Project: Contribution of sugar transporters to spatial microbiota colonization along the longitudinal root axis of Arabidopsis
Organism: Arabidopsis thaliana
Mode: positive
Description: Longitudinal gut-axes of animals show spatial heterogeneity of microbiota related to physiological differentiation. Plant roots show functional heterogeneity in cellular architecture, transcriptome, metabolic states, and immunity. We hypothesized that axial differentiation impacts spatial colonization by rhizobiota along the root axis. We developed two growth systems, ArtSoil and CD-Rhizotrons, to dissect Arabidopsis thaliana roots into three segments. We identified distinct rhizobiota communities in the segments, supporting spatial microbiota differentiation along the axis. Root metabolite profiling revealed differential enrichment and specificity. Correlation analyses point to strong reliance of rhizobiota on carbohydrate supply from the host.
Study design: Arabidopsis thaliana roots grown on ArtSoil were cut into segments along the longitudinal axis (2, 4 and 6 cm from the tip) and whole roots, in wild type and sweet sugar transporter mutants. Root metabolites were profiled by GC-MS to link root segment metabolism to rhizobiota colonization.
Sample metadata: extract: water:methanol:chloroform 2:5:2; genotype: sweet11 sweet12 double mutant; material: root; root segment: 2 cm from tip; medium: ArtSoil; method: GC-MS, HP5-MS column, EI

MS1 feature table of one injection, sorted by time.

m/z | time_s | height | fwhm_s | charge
103.0 | 933 | 5.3e3 | 3 | -
277.1 | 933 | 3.0e3 | 2 | -
191.0 | 933 | 2.8e3 | 3 | -
217.1 | 933 | 1.3e4 | 2 | 1
205.1 | 933 | 1.1e4 | 2 | 1
333.1 | 933 | 7.1e3 | 2 | 1
189.0 | 933 | 3.9e3 | 2 | -
129.0 | 933 | 3.7e3 | 2 | -
307.1 | 933 | 3.3e3 | 2 | 1
433.2 | 933 | 2.3e3 | 2 | 1
157.0 | 933 | 2.0e3 | 2 | -
345.0 | 933 | 1.4e3 | 2 | 1
359.2 | 933 | 3.0e3 | 2 | 1
229.0 | 933 | 2.0e3 | 2 | -
331.1 | 933 | 1.9e3 | 2 | 1
143.0 | 933 | 1.6e3 | 2 | -
435.2 | 933 | 1.6e3 | 2 | 1
270.2 | 935 | 5.3e3 | 2 | 1
355.1 | 935 | 2.9e3 | 2 | -
295.1 | 935 | 1.0e4 | 2 | 1
369.1 | 935 | 4.7e3 | 2 | -
370.1 | 935 | 2.0e3 | 1 | -
341.0 | 935 | 1.9e3 | 2 | 1
266.9 | 935 | 1.4e3 | 2 | -
281.0 | 935 | 8.4e3 | 2 | 1
106.0 | 938 | 2.5e3 | 2 | -
99.1 | 938 | 1.2e4 | 2 | -
85.1 | 938 | 1.1e4 | 2 | -
112.1 | 938 | 9.1e3 | 2 | -
283.2 | 938 | 7.5e3 | 2 | 1
93.0 | 938 | 7.3e3 | 2 | -
157.0 | 938 | 6.3e3 | 2 | -
96.0 | 938 | 6.3e3 | 2 | -
174.1 | 938 | 5.4e3 | 2 | -
87.0 | 938 | 4.4e3 | 2 | -
123.1 | 938 | 4.2e3 | 2 | -
182.1 | 938 | 4.0e3 | 2 | -
139.1 | 938 | 3.6e3 | 2 | -
216.1 | 938 | 3.5e3 | 2 | -
153.1 | 938 | 3.1e3 | 2 | -
